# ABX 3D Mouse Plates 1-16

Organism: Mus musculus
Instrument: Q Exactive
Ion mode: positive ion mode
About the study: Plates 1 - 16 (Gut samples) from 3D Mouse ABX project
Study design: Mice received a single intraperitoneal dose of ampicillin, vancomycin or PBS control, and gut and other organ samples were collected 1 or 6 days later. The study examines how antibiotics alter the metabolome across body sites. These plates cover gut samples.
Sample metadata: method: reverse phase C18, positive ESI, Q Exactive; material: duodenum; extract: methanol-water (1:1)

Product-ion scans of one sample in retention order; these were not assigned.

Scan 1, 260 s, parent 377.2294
# mass/charge,abundance
70.065,2
314.975,2
359.220,17
360.222,2
377.230,100

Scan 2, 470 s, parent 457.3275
# mass/charge,abundance
85.028,12
134.982,7
191.007,7
303.188,7
457.332,100
